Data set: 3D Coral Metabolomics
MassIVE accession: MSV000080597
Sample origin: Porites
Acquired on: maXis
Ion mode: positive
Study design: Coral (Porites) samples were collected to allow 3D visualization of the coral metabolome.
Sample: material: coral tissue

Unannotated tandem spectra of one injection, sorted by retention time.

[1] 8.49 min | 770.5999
184.0646 <100> 770.5967 <16> 331.1161 <16> 434.6920 <14> 494.6505 <14> 606.5670 <13> 291.0740 <13> 305.1560 <12> 144.0491 <11> 378.2901 <11> 197.0846 <11> 312.7751 <11> 124.9896 <11> 374.7389 <10> 766.5099 <10> 185.0663 <10> 438.6758 <10> 155.0658 <10> 432.6954 <10> 480.7284 <10> 768.5917 <10> 402.3028 <9> 204.0725 <9> 355.1624 <9> 365.3117 <9> 372.7417 <9> 447.7026 <9> 256.8347 <9>

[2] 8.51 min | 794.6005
184.0647 <100> 185.0658 <18> 113.1207 <17> 524.7963 <17> 146.9700 <14> 124.9875 <14> 390.7324 <13> 450.6645 <13> 244.8678 <13> 239.1189 <12> 454.7079 <12> 525.0559 <12> 622.5320 <12> 272.7879 <11> 256.8124 <11> 502.6790 <11> 259.2361 <10> 446.6727 <10> 443.6947 <10> 734.5298 <10> 337.9955 <10> 548.5996 <9> 655.0716 <9> 731.5193 <9> 330.7509 <9> 448.6622 <9> 490.6593 <9> 495.2635 <9>

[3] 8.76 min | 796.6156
184.0661 <100> 794.5917 <20> 397.3025 <17> 222.8692 <15> 264.0498 <15> 796.6163 <15> 185.0634 <14> 254.8247 <13> 450.6646 <13> 305.0831 <12> 482.3643 <12> 146.0466 <12> 793.3005 <12> 233.0133 <11> 148.1752 <11> 206.8880 <11> 465.2299 <11> 284.8568 <11> 324.9200 <11> 610.5500 <11> 238.8393 <10> 669.5341 <10> 418.7068 <10> 310.7586 <10> 574.4450 <10> 339.9243 <10> 777.7785 <10> 238.0718 <9>

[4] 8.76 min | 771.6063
184.0640 <100> 185.0681 <31> 329.0539 <16> 548.6133 <13> 372.7412 <13> 168.0283 <13> 430.7017 <12> 384.8906 <11> 482.1198 <10> 709.5040 <10> 209.0726 <10> 306.7521 <9> 520.9554 <9> 260.8111 <9> 234.0858 <9> 115.0745 <9> 374.7337 <9> 771.6012 <9> 200.8506 <9> 369.7775 <9> 428.7048 <9> 180.0488 <8> 396.7915 <8> 165.0778 <8> 440.6805 <8> 205.0677 <8> 267.1146 <8> 488.6621 <8>

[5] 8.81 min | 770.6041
184.0661 <100> 185.0682 <21> 196.8609 <21> 488.6505 <19> 494.6523 <16> 272.7915 <15> 314.7703 <14> 341.1499 <14> 533.0765 <14> 146.9678 <14> 448.6772 <14> 492.6591 <14> 770.5944 <14> 107.0368 <14> 438.3308 <14> 608.5624 <14> 177.1160 <13> 520.2347 <13> 254.8184 <13> 374.7418 <13> 186.0604 <13> 554.8150 <13> 194.9861 <12> 300.7978 <12> 342.0023 <12> 370.7262 <12> 376.7263 <12> 402.3032 <12>

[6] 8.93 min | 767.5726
184.0660 <100> 492.6550 <25> 550.6149 <22> 426.1924 <22> 432.7219 <19> 608.5555 <19> 488.6536 <18> 85.0696 <17> 604.5754 <15> 256.8141 <14> 610.5457 <14> 185.0773 <14> 124.9964 <14> 548.6096 <14> 130.0135 <13> 490.6618 <13> 385.0559 <13> 486.6529 <13> 506.1039 <13> 606.5743 <12> 301.1376 <12> 649.4370 <12> 183.1136 <12> 194.9945 <12> 387.8422 <12> 242.0701 <11> 381.1804 <11> 450.7325 <11>

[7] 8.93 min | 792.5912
184.0664 <100> 421.2901 <13> 113.0870 <13> 124.9884 <12> 185.0638 <12> 104.0973 <12> 254.8114 <10> 314.7681 <10> 281.8321 <10> 277.0170 <10> 480.1799 <10> 403.8837 <10> 418.1660 <10> 276.7789 <9> 490.6573 <9> 504.6024 <9> 575.6421 <9> 146.9630 <9> 371.2442 <9> 146.9967 <9> 635.5754 <9> 446.6858 <8> 256.8131 <8> 261.0351 <8> 295.0150 <8> 330.7440 <8> 548.5723 <8> 734.4963 <8>

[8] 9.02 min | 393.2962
149.0128 <100> 393.2991 <16> 119.9102 <10> 167.0275 <9> 249.1328 <9> 191.0229 <9> 123.0679 <8> 184.8772 <8> 150.0154 <8> 153.0057 <7> 350.1716 <7> 253.1558 <7> 281.1750 <7> 318.1795 <7> 121.0165 <7> 357.8353 <7> 149.9788 <7> 250.1567 <7> 391.2321 <7> 247.1661 <6> 210.1089 <6> 273.1035 <6> 98.9711 <5> 152.0310 <5> 218.0464 <5> 151.0300 <5> 391.2715 <5> 205.9942 <4>

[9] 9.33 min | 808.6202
184.0659 <100> 196.0704 <26> 808.6295 <20> 251.0977 <17> 466.5134 <16> 477.0834 <16> 148.9435 <15> 315.2326 <15> 308.1467 <14> 636.4026 <14> 186.0794 <14> 542.9531 <14> 505.2502 <14> 640.5818 <14> 196.8561 <13> 264.8422 <13> 321.3148 <13> 769.6677 <13> 399.0284 <13> 451.4799 <13> 650.5977 <13> 196.8784 <12> 270.7629 <12> 388.6904 <12> 471.7404 <12> 687.3930 <12> 693.1380 <12> 397.0019 <12>

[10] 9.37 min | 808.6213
184.0643 <100> 466.5342 <19> 545.1423 <17> 358.1442 <15> 509.0650 <15> 468.5385 <14> 681.1434 <13> 469.1497 <13> 487.0352 <13> 656.0759 <13> 185.0663 <12> 582.0805 <12> 168.0725 <12> 96.9074 <12> 370.7393 <12> 196.0638 <12> 211.0410 <11> 339.2548 <11> 384.9628 <11> 595.8635 <11> 239.0826 <11> 267.0730 <10> 782.4219 <10> 329.9351 <10> 430.7192 <10> 438.9393 <10> 507.3531 <10> 344.0536 <10>

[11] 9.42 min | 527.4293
527.4268 <100> 175.0403 <12> 135.1066 <9> 233.0232 <9> 467.5454 <8> 364.0867 <7> 124.0803 <7> 294.2957 <7> 252.1231 <6> 509.0923 <6> 507.5416 <6> 413.2912 <6> 254.8197 <6> 298.9863 <6> 350.7417 <6> 524.6159 <6> 279.1592 <5> 335.1847 <5> 381.2977 <5> 234.0865 <5> 466.5315 <5> 486.4611 <5> 454.3449 <5> 497.2624 <5> 123.9386 <5> 519.6738 <4> 244.9930 <4> 363.3587 <4>

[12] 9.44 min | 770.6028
184.0651 <100> 610.5620 <17> 608.5660 <15> 432.6877 <14> 431.1233 <13> 272.7884 <12> 492.6539 <12> 494.6506 <11> 185.0909 <11> 397.7272 <11> 552.5887 <11> 227.0948 <10> 320.1294 <10> 341.7930 <10> 423.3002 <10> 510.4963 <10> 124.0801 <10> 479.2266 <10> 125.0009 <10> 124.9300 <9> 271.1197 <9> 762.6580 <9> 770.6012 <9> 270.2366 <9> 370.7428 <9> 402.8060 <9> 107.9541 <9> 348.9415 <9>

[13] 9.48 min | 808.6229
184.0653 <100> 251.1795 <10> 270.7972 <10> 419.2563 <10> 151.0812 <10> 513.2798 <9> 102.0485 <9> 185.0664 <9> 242.1504 <9> 376.7260 <9> 708.5673 <9> 196.0698 <8> 564.5731 <8> 240.1130 <8> 421.3225 <8> 299.1093 <8> 358.7494 <8> 621.0155 <8> 681.8271 <8> 403.7437 <8> 650.9979 <8> 373.8839 <7> 239.8666 <7> 475.9548 <7> 662.5110 <7> 679.5347 <7> 793.5192 <7> 179.8409 <7>

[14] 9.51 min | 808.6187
184.0648 <100> 196.0924 <13> 198.8525 <12> 97.0891 <11> 104.0993 <11> 196.0667 <11> 275.0549 <11> 184.0905 <11> 247.0503 <10> 123.0501 <10> 167.0710 <10> 309.2711 <10> 429.1108 <10> 464.8399 <10> 115.0639 <9> 185.0676 <9> 423.7660 <9> 254.8354 <8> 275.2660 <8> 437.9809 <8> 197.0512 <8> 764.4421 <8> 543.1379 <8> 209.0468 <7> 224.0044 <7> 372.7546 <7> 404.7068 <7> 759.5617 <7>

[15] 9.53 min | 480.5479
480.5464 <100> 95.0722 <15> 85.0880 <14> 337.1043 <13> 123.1053 <12> 256.2637 <12> 196.8588 <11> 310.1670 <11> 140.0497 <10> 311.8146 <10> 184.8782 <10> 432.7054 <10> 255.1238 <9> 478.3955 <9> 147.0497 <9> 363.2215 <9> 341.1316 <9> 228.2555 <8> 275.1277 <8> 400.0853 <8> 270.3101 <8> 478.2651 <8> 133.0735 <7> 242.2774 <7> 387.8539 <7> 138.0196 <7> 312.7807 <6> 167.0403 <6>

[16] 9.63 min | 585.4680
585.4692 <100> 282.2928 <13> 80.9345 <12> 266.9978 <12> 471.3302 <12> 173.1225 <12> 387.1691 <11> 151.0764 <11> 415.1514 <11> 473.9708 <11> 344.1305 <11> 467.1274 <11> 311.1725 <10> 110.0463 <10> 138.8975 <10> 216.0753 <10> 308.9498 <10> 536.8052 <10> 441.2950 <9> 448.3047 <9> 554.5808 <9> 351.2176 <9> 258.8044 <9> 283.2522 <8> 133.0758 <8> 445.2710 <8> 338.1420 <8> 365.2170 <8>

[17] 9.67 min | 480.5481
480.5469 <100> 256.2579 <9> 256.2975 <6> 222.2200 <5> 100.0679 <5> 339.1812 <5> 183.0841 <5> 88.0593 <5> 405.2713 <5> 126.0477 <4> 257.2589 <4> 97.0638 <4> 242.2789 <4> 151.0081 <4> 152.0604 <4> 228.2278 <4> 425.3762 <4> 221.9860 <4> 242.8379 <4> 478.1479 <4> 102.0763 <4> 151.9970 <4> 207.2430 <4> 253.0230 <4> 337.1011 <4> 239.1407 <4> 245.1855 <4> 468.8392 <4>

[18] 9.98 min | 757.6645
184.0658 <100> 256.8128 <86> 432.6929 <71> 488.6611 <70> 546.6198 <63> 436.6881 <59> 428.6981 <53> 434.6887 <53> 430.6995 <38> 434.7617 <36> 86.0922 <34> 305.9729 <31> 544.6340 <31> 118.0797 <31> 491.7530 <31> 483.4042 <30> 486.6551 <30> 179.9342 <28> 369.7212 <28> 538.7089 <28> 208.1080 <28> 378.7932 <28> 548.6111 <28> 198.8526 <27> 243.1197 <26> 370.7279 <26> 374.7290 <26> 546.5393 <26>

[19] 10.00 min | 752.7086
430.6951 <100> 432.6895 <44> 488.6508 <42> 256.8108 <35> 376.7317 <27> 374.7295 <27> 429.7416 <24> 485.6982 <24> 436.6880 <20> 428.6985 <20> 538.6935 <20> 486.6624 <19> 423.7414 <18> 427.7346 <18> 372.7353 <17> 488.7246 <16> 361.2646 <16> 107.9581 <15> 434.6865 <15> 337.2212 <14> 139.0655 <12> 168.0670 <12> 219.1308 <12> 327.9262 <12> 483.7004 <12> 490.6550 <12> 210.9250 <12> 173.1459 <12>

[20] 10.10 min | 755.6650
488.6547 <100> 432.6887 <100> 430.6941 <78> 434.6838 <60> 486.6604 <38> 487.6814 <32> 258.8109 <28> 484.7290 <28> 374.7319 <26> 431.7325 <25> 376.8300 <24> 485.6999 <23> 546.6248 <22> 372.7362 <20> 376.7242 <20> 486.6962 <20> 544.6115 <20> 256.8128 <19> 196.8574 <19> 428.6971 <19> 184.0672 <18> 378.9477 <18> 233.1697 <18> 443.3095 <18> 436.6902 <17> 185.1231 <17> 380.8075 <16> 155.1715 <16>

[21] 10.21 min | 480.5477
480.5521 <100> 96.9052 <16> 138.1271 <15> 217.0759 <15> 82.9307 <14> 256.1569 <14> 229.1064 <13> 264.1858 <13> 243.0919 <13> 299.2023 <13> 192.0272 <12> 80.9309 <12> 277.0833 <12> 150.9983 <11> 256.3033 <11> 367.1001 <11> 242.8502 <10> 405.2353 <10> 426.4428 <10> 478.3044 <10> 184.8811 <9> 385.0208 <9> 339.1079 <9> 367.0544 <9> 198.8555 <8> 256.8181 <8> 337.0977 <8> 247.0536 <7>

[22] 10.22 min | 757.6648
430.6922 <100> 488.6524 <71> 490.6514 <44> 436.6849 <32> 256.8180 <31> 434.6894 <29> 196.8552 <26> 486.6581 <24> 428.7000 <24> 494.6514 <24> 548.6094 <21> 439.7179 <20> 96.0771 <20> 199.1023 <18> 372.7331 <17> 258.8122 <17> 432.6932 <17> 543.6610 <17> 546.6191 <17> 342.0575 <16> 489.6924 <16> 94.1266 <16> 160.0266 <16> 194.0103 <15> 545.6442 <15> 662.5372 <15> 487.6815 <14> 254.8161 <14>

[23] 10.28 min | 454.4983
454.4970 <100> 226.2470 <33> 198.2131 <21> 254.2798 <15> 282.3101 <14> 230.2460 <12> 436.4872 <11> 437.4842 <10> 310.3413 <10> 254.1409 <9> 255.2834 <9> 212.2442 <9> 134.0433 <8> 360.9488 <8> 168.0339 <8> 286.3089 <8> 437.5176 <8> 151.0073 <7> 269.2935 <7> 256.8068 <7> 437.2336 <7> 111.1065 <7> 124.0891 <7> 185.8818 <7> 338.8266 <7> 220.9272 <7> 339.3757 <7> 394.4459 <7>

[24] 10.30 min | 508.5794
508.5796 <100> 259.1309 <11> 153.9836 <10> 278.0936 <10> 256.2874 <10> 128.0714 <10> 111.0330 <10> 231.0423 <10> 101.0289 <9> 488.4001 <8> 337.1086 <8> 233.0265 <8> 277.2191 <8> 221.1190 <8> 111.0644 <8> 249.1517 <8> 206.8883 <7> 471.8054 <7> 444.8058 <7> 242.2806 <7> 254.2357 <7> 82.9267 <7> 428.4980 <7> 449.2231 <7> 490.5287 <7> 505.3487 <7> 201.0397 <7> 256.8112 <7>

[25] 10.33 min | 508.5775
508.5790 <100> 506.5104 <11> 469.3754 <10> 506.5452 <9> 108.9913 <9> 287.1642 <8> 252.2265 <8> 80.9326 <7> 243.0544 <7> 242.1905 <7> 254.2828 <7> 256.2897 <7> 196.8614 <7> 185.8785 <7> 282.0555 <7> 269.0708 <6> 449.2435 <6> 111.0978 <6> 184.8743 <6> 184.9716 <6> 198.8524 <6> 319.8337 <6> 451.2809 <6> 191.0310 <6> 163.0077 <5> 313.2693 <5> 203.1874 <5> 235.0113 <5>

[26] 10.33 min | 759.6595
488.6536 <100> 546.6118 <64> 548.6077 <56> 432.6895 <53> 436.6887 <53> 256.8192 <52> 254.8174 <45> 544.6214 <43> 374.7282 <43> 184.0652 <40> 376.7311 <40> 486.6571 <39> 430.6910 <38> 434.6800 <37> 428.6936 <36> 169.9718 <34> 550.6025 <34> 548.6788 <33> 277.8976 <30> 258.8111 <27> 313.2658 <25> 494.5648 <25> 99.1055 <24> 213.0437 <24> 221.1926 <24> 221.1364 <24> 242.0977 <24> 372.7408 <23>

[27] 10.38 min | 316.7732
256.1201 <100> 101.1349 <88> 80.9328 <85> 124.0758 <85> 213.1110 <80> 263.1145 <80> 107.0493 <77> 168.0313 <77> 315.1711 <76> 213.1313 <74> 159.1101 <72> 190.0953 <68> 238.1184 <68> 165.1037 <67> 271.1069 <66> 226.2091 <65> 185.0668 <63> 160.1022 <61> 199.1109 <59> 174.0894 <54> 149.0456 <49> 218.1084 <45> 273.1433 <44> 232.9927 <39> 272.1586 <34>

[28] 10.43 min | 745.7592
372.7352 <100> 425.7431 <76> 374.7375 <61> 371.7701 <43> 427.7350 <36> 370.7380 <36> 428.6977 <36> 367.7840 <34> 480.7365 <34> 318.7763 <25> 376.7299 <25> 369.7787 <25> 422.7823 <24> 430.6909 <23> 478.7383 <22> 256.8111 <22> 429.7348 <20> 475.7854 <20> 199.9814 <16> 286.3054 <16> 314.7784 <16> 423.7453 <16> 477.7755 <15> 254.8188 <15> 396.0048 <15> 279.1324 <14> 387.0053 <14> 483.7034 <14>

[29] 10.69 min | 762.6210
490.6543 <100> 430.6942 <82> 492.6525 <62> 432.6935 <61> 548.6132 <60> 434.6848 <51> 254.8190 <49> 374.7383 <40> 552.6087 <37> 488.6580 <35> 494.6530 <35> 314.7746 <34> 546.6167 <30> 258.8117 <26> 370.7499 <26> 544.6144 <25> 256.8142 <21> 550.6142 <21> 588.5461 <21> 372.7348 <20> 168.0344 <20> 196.1102 <19> 486.6628 <19> 284.1208 <18> 233.0268 <18> 645.1714 <17> 687.5733 <17> 111.0356 <17>

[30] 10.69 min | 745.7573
372.7391 <100> 370.7362 <82> 369.7798 <80> 374.7356 <73> 425.7401 <73> 427.7367 <60> 314.7767 <50> 478.7487 <49> 371.7726 <47> 480.7407 <47> 428.6982 <43> 316.7734 <42> 423.7429 <38> 367.7812 <32> 429.7383 <31> 424.7869 <24> 479.7771 <23> 376.7287 <22> 198.8573 <21> 456.2209 <20> 531.7457 <20> 318.7687 <20> 422.7781 <19> 67.0601 <19> 184.9700 <19> 256.8489 <19> 373.7761 <18> 569.3954 <18>

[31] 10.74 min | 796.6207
184.0656 <100> 283.8415 <23> 432.6898 <17> 138.8969 <15> 188.0207 <15> 293.9780 <15> 185.0746 <14> 608.5547 <14> 228.1445 <14> 473.7330 <14> 197.0709 <14> 549.4901 <14> 196.8589 <13> 104.0324 <13> 198.8506 <13> 392.7215 <13> 189.0553 <13> 395.8264 <12> 796.6196 <12> 276.0254 <11> 285.8310 <11> 496.9289 <11> 233.0168 <11> 549.4202 <11> 106.0517 <11> 271.0803 <11> 151.9967 <11> 446.0937 <11>

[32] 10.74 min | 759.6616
490.6512 <100> 488.6590 <67> 548.6128 <48> 432.6958 <47> 546.6134 <40> 430.6928 <38> 256.8152 <36> 254.8187 <35> 434.6901 <35> 550.6054 <34> 486.6569 <26> 378.7248 <24> 376.7320 <22> 388.8569 <22> 374.7300 <22> 196.8550 <22> 436.6997 <22> 387.8540 <18> 438.6834 <18> 544.6139 <18> 208.8832 <18> 602.5679 <16> 494.4681 <16> 258.8144 <15> 385.7389 <14> 204.9711 <14> 375.1576 <14> 220.0944 <13>

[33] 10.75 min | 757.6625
488.6518 <100> 432.6917 <75> 430.6962 <71> 254.8189 <37> 548.6071 <35> 434.6832 <34> 370.7398 <32> 256.8146 <31> 486.6553 <23> 386.7167 <23> 546.6055 <23> 258.8141 <20> 428.6989 <20> 374.7345 <20> 181.8991 <19> 198.8568 <19> 372.7332 <18> 483.3548 <18> 436.6886 <17> 438.6868 <17> 314.7775 <16> 544.6140 <16> 217.1074 <16> 168.0253 <15> 351.2761 <15> 376.7269 <15> 211.0314 <15> 429.1345 <15>

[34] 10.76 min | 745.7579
372.7340 <100> 425.7366 <40> 428.6981 <37> 369.7752 <36> 367.7792 <35> 314.7718 <33> 370.7361 <27> 427.7347 <24> 533.7405 <22> 198.8520 <19> 430.6937 <18> 137.0446 <18> 371.7700 <17> 422.7813 <17> 423.7445 <17> 480.7370 <16> 374.7318 <16> 424.7770 <13> 376.7251 <12> 429.7334 <12> 312.7786 <12> 364.8219 <12> 194.0788 <10> 316.7736 <10> 170.0077 <10> 368.8134 <10> 432.1624 <10> 150.9196 <10>

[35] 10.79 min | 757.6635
488.6544 <100> 434.6868 <53> 546.6128 <29> 430.6951 <29> 256.8129 <24> 432.6919 <24> 486.6574 <22> 254.8215 <21> 428.7012 <20> 378.7202 <19> 548.6100 <19> 374.7354 <19> 544.6118 <19> 372.7364 <17> 383.7505 <17> 543.6677 <17> 184.0649 <14> 186.0704 <13> 436.6830 <13> 422.2313 <12> 178.0186 <12> 191.1677 <12> 431.7308 <12> 314.7742 <11> 166.0844 <11> 545.6534 <11> 380.7946 <11> 718.9899 <11>

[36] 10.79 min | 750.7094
430.6912 <100> 432.6910 <81> 374.7295 <69> 372.7354 <68> 376.7278 <51> 428.6948 <48> 434.6917 <37> 485.6943 <34> 427.7354 <32> 425.7313 <31> 429.7292 <30> 369.7776 <25> 258.8214 <23> 481.7007 <23> 478.7404 <22> 370.7336 <21> 138.8963 <20> 380.7946 <19> 378.7245 <18> 319.0581 <17> 342.7806 <16> 401.1062 <16> 298.0913 <15> 372.7993 <15> 377.8444 <15> 483.7026 <15> 535.7366 <15> 316.7726 <14>

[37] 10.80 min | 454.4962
454.4962 <100> 436.4878 <39> 97.0890 <30> 254.2755 <20> 223.1242 <18> 437.4862 <17> 226.2495 <17> 198.2162 <16> 109.0534 <16> 268.2134 <15> 337.0929 <15> 376.2200 <15> 432.7538 <14> 371.1935 <14> 441.9789 <13> 194.1038 <13> 371.1513 <13> 389.2557 <13> 411.2912 <12> 185.8863 <12> 209.0780 <12> 214.2434 <12> 230.2415 <12> 227.2496 <12> 235.1359 <12> 363.2622 <12> 210.0709 <12> 138.8965 <11>

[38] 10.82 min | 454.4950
454.4898 <100> 227.2589 <18> 263.9557 <16> 168.1698 <16> 198.2173 <14> 221.0665 <14> 258.2744 <14> 255.2760 <14> 121.0840 <14> 226.2482 <14> 286.3077 <14> 242.8527 <14> 254.2806 <14> 436.4818 <13> 101.0566 <13> 282.2870 <13> 436.5211 <12> 184.8714 <12> 295.1440 <12> 256.2806 <12> 394.1975 <12> 258.8070 <11> 230.2386 <11> 336.1410 <11> 198.0904 <11> 283.3151 <11> 428.1635 <11> 270.8440 <10>

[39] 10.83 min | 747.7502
430.6898 <100> 372.7363 <94> 428.6982 <92> 427.7350 <62> 374.7319 <61> 369.7763 <57> 370.7383 <53> 432.6915 <49> 478.7445 <47> 256.8149 <44> 425.7431 <40> 316.7735 <38> 367.7759 <37> 376.7307 <34> 429.7309 <33> 480.7420 <33> 486.6605 <30> 481.6931 <27> 482.7348 <25> 367.1715 <24> 475.7741 <24> 484.7220 <24> 233.0221 <23> 312.7729 <22> 249.1321 <19> 432.7332 <19> 373.7693 <19> 479.7850 <19>

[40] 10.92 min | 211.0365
150.0553 <100> 108.0491 <22> 133.0253 <21> 172.2238 <19> 198.0824 <19> 158.0572 <18> 198.0628 <17> 111.0832 <17> 113.0046 <17> 145.0531 <17> 172.0695 <16> 83.0444 <15> 131.0447 <15> 156.0478 <15> 86.0295 <15> 96.0381 <14> 173.1068 <13> 151.0911 <12> 173.0859 <12> 151.0593 <11> 157.0577 <11> 107.0573 <10> 145.0699 <10> 195.0971 <9> 153.0622 <8>

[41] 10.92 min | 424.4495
424.4486 <100> 200.1947 <20> 228.2239 <15> 152.0309 <13> 158.1409 <13> 88.0607 <12> 97.0520 <12> 296.1975 <12> 385.1572 <11> 88.8892 <11> 256.2933 <11> 422.2249 <10> 102.0805 <10> 298.3191 <10> 256.2560 <10> 214.0927 <10> 229.2206 <10> 138.9015 <9> 422.2861 <9> 195.0860 <9> 213.0004 <9> 254.8123 <9> 386.1917 <9> 180.9838 <9> 184.8826 <8> 242.2742 <8> 214.9808 <7> 408.1415 <7>

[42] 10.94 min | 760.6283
430.6960 <100> 548.6133 <93> 546.6135 <90> 254.8178 <83> 434.6870 <75> 432.6987 <67> 372.7386 <55> 488.6561 <53> 436.6948 <44> 550.6105 <44> 196.8562 <44> 258.8138 <42> 312.7780 <39> 428.6998 <39> 376.7267 <35> 374.7355 <34> 314.7749 <33> 544.6161 <33> 545.6703 <33> 387.7394 <31> 80.9328 <29> 370.7403 <27> 552.6119 <27> 198.8493 <25> 256.8178 <24> 492.7110 <24> 139.1010 <22> 296.8964 <21>

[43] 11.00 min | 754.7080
430.6963 <100> 488.6525 <88> 432.6929 <76> 490.6517 <73> 434.6880 <58> 486.6609 <52> 492.6502 <40> 436.6824 <33> 483.6936 <32> 370.7493 <30> 256.8131 <27> 485.6927 <27> 427.7386 <25> 198.8582 <23> 254.8173 <22> 428.6961 <22> 337.1046 <22> 258.8124 <21> 374.7336 <21> 487.7009 <19> 330.1548 <17> 372.7390 <17> 378.7281 <17> 184.0644 <16> 541.6843 <16> 541.6520 <15> 285.1758 <14> 633.4969 <14>

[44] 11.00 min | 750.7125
430.6949 <100> 374.7337 <88> 376.7265 <64> 372.7350 <56> 432.6874 <53> 486.6596 <48> 428.7034 <42> 425.7454 <41> 434.6881 <37> 427.7340 <37> 485.6956 <32> 488.6515 <30> 482.7437 <28> 367.7781 <23> 371.7639 <23> 483.6950 <20> 478.7412 <20> 429.7367 <19> 370.7412 <19> 254.8220 <18> 431.7353 <17> 318.7607 <17> 316.7702 <17> 347.4166 <15> 483.7802 <15> 121.0491 <15> 314.8125 <15> 312.8158 <14>

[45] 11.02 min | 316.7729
80.9325 <100> 140.8934 <83> 213.1077 <75> 82.9304 <57> 204.0587 <51> 119.0758 <49> 200.8539 <49> 237.1193 <46> 295.7738 <46> 202.8422 <45> 137.0661 <44> 315.1652 <44> 256.1156 <43> 142.9468 <42> 126.1371 <41> 216.0726 <41> 238.1060 <40> 298.1787 <40> 149.0989 <39> 164.9300 <39> 138.8994 <38> 187.1550 <38> 160.0443 <36> 261.1022 <36> 299.2301 <34> 134.0501 <33> 257.1189 <29> 274.1528 <28>

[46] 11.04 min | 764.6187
548.6082 <100> 550.6022 <81> 372.7355 <59> 254.8206 <52> 256.8150 <48> 552.6042 <41> 432.6908 <38> 546.6077 <37> 606.5734 <35> 370.7389 <35> 260.8099 <34> 490.6580 <30> 428.6971 <28> 486.6537 <24> 446.6547 <23> 608.5672 <23> 335.9335 <20> 370.9410 <18> 314.7791 <18> 312.7785 <18> 173.0647 <17> 316.7789 <17> 343.1718 <17> 200.8505 <16> 211.8613 <16> 544.6037 <16> 760.6098 <16> 707.5297 <16>

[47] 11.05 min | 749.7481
430.6924 <100> 428.6957 <65> 374.7332 <53> 372.7327 <53> 427.7302 <34> 370.7400 <33> 432.6917 <31> 429.7332 <29> 376.7322 <29> 483.6963 <28> 485.6923 <22> 373.7751 <18> 256.8176 <18> 425.7408 <18> 486.6558 <18> 482.7389 <16> 254.8206 <15> 198.8586 <15> 314.7755 <15> 232.0612 <14> 314.9109 <14> 312.7697 <14> 480.7367 <13> 181.0718 <12> 372.8271 <12> 378.7170 <12> 451.3396 <12> 367.7891 <12>

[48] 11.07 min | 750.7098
432.6891 <100> 430.6931 <66> 374.7308 <44> 372.7337 <33> 196.8551 <32> 428.6968 <32> 429.7356 <31> 256.8111 <29> 434.6830 <29> 482.7270 <27> 486.6549 <26> 254.8165 <21> 369.7744 <19> 376.7321 <17> 427.7327 <17> 483.6937 <15> 371.7687 <15> 258.8016 <14> 538.7054 <14> 487.6908 <14> 425.7394 <13> 314.7832 <13> 510.5551 <13> 481.6977 <13> 378.7164 <12> 485.6946 <11> 177.1046 <11> 379.2328 <10>

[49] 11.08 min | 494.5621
494.5628 <100> 270.3068 <5> 258.8131 <4> 242.2778 <4> 203.0452 <3> 219.0860 <3> 316.0472 <3> 123.0343 <3> 147.9933 <3> 441.1805 <3> 147.0106 <3> 219.1566 <3> 82.9282 <3> 115.0592 <3> 242.2332 <3> 377.0297 <3> 85.0844 <3> 132.1435 <3> 168.0226 <3> 175.0254 <3> 347.1857 <3> 440.8382 <3> 315.1431 <2> 342.7735 <2> 385.1753 <2> 196.8535 <2> 287.1219 <2> 363.1785 <2>

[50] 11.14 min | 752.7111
432.6945 <100> 488.6572 <75> 430.6956 <65> 434.6908 <45> 486.6570 <31> 428.6978 <29> 374.7353 <24> 376.7329 <24> 490.6543 <22> 370.7482 <20> 258.8145 <17> 485.6920 <15> 483.7037 <15> 427.7364 <15> 429.7299 <14> 372.7390 <14> 489.6990 <14> 318.7656 <13> 539.6613 <13> 431.7341 <12> 481.7199 <11> 487.6958 <11> 314.7817 <10> 254.8225 <10> 300.8006 <10> 492.8968 <10> 482.7318 <9> 495.2577 <9>

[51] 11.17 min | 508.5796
508.5795 <100> 270.3115 <13> 196.8556 <11> 140.8929 <8> 85.0878 <7> 336.7902 <6> 337.1880 <6> 157.0823 <6> 279.0849 <6> 247.0707 <6> 178.8582 <6> 361.0909 <5> 464.5136 <5> 256.2517 <5> 104.9773 <5> 445.3330 <5> 217.1369 <5> 442.2843 <5> 147.0422 <5> 283.3219 <5> 285.3264 <5> 336.9106 <5> 382.7998 <5> 485.4204 <5> 148.0008 <4> 228.2190 <4> 341.1198 <4> 426.2079 <4>
